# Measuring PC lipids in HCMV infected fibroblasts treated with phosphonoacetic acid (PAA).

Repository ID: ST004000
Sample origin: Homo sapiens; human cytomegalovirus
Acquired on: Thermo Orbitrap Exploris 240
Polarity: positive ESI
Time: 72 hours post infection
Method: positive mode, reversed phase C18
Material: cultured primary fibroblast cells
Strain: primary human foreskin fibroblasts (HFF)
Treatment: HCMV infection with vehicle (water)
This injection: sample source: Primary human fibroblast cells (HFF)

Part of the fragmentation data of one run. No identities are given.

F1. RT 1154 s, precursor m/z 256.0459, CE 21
mz: 256.046, int: 1000
mz: 194.009, int: 632
mz: 125.107, int: 100

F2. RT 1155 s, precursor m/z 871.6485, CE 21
mz: 209.201, int: 1000
mz: 584.238, int: 106
mz: 126.548, int: 100
mz: 136.772, int: 95
mz: 401.622, int: 94
mz: 96.795, int: 89

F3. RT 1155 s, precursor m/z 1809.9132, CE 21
mz: 203.085, int: 1000
mz: 164.578, int: 227
mz: 1659.667, int: 220
mz: 182.131, int: 220
mz: 1429.029, int: 219
mz: 486.363, int: 210
mz: 779.434, int: 209
mz: 252.729, int: 188

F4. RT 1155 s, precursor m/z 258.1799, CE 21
mz: 258.179, int: 1000
mz: 196.005, int: 66
mz: 143.056, int: 41
mz: 146.929, int: 35

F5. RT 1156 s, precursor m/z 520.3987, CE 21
mz: 102.128, int: 1000
mz: 313.916, int: 652
mz: 228.064, int: 632
mz: 268.707, int: 627
mz: 310.193, int: 617
mz: 180.008, int: 605
mz: 187.053, int: 596
mz: 474.157, int: 594

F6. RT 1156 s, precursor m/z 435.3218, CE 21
mz: 435.325, int: 1000
mz: 293.936, int: 357
mz: 78.882, int: 346
mz: 201.951, int: 341
mz: 201.070, int: 322

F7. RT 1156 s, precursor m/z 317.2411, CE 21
mz: 102.128, int: 1000
mz: 56.121, int: 91
mz: 66.227, int: 82

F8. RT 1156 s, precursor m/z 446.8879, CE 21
mz: 174.938, int: 1000
mz: 202.090, int: 737
mz: 149.023, int: 730
mz: 133.950, int: 495
mz: 421.748, int: 443
mz: 147.034, int: 402

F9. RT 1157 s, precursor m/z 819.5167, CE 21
mz: 156.175, int: 1000
mz: 371.963, int: 648
mz: 87.020, int: 647
mz: 332.992, int: 645
mz: 368.330, int: 613
mz: 559.732, int: 612
mz: 644.949, int: 606
mz: 748.604, int: 590
mz: 97.136, int: 578
mz: 575.040, int: 562
mz: 381.163, int: 540

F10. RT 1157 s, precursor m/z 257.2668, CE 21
mz: 257.267, int: 1000
mz: 195.013, int: 25
mz: 126.111, int: 10
mz: 61.080, int: 9
mz: 142.130, int: 9

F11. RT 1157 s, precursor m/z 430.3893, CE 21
mz: 158.964, int: 1000
mz: 60.081, int: 212
mz: 430.387, int: 202
mz: 64.977, int: 144
mz: 117.070, int: 80
mz: 183.178, int: 69
mz: 301.220, int: 68

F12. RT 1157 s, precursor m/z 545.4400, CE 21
mz: 156.138, int: 1000
mz: 200.765, int: 443
mz: 369.148, int: 410
mz: 195.241, int: 399
mz: 495.916, int: 398
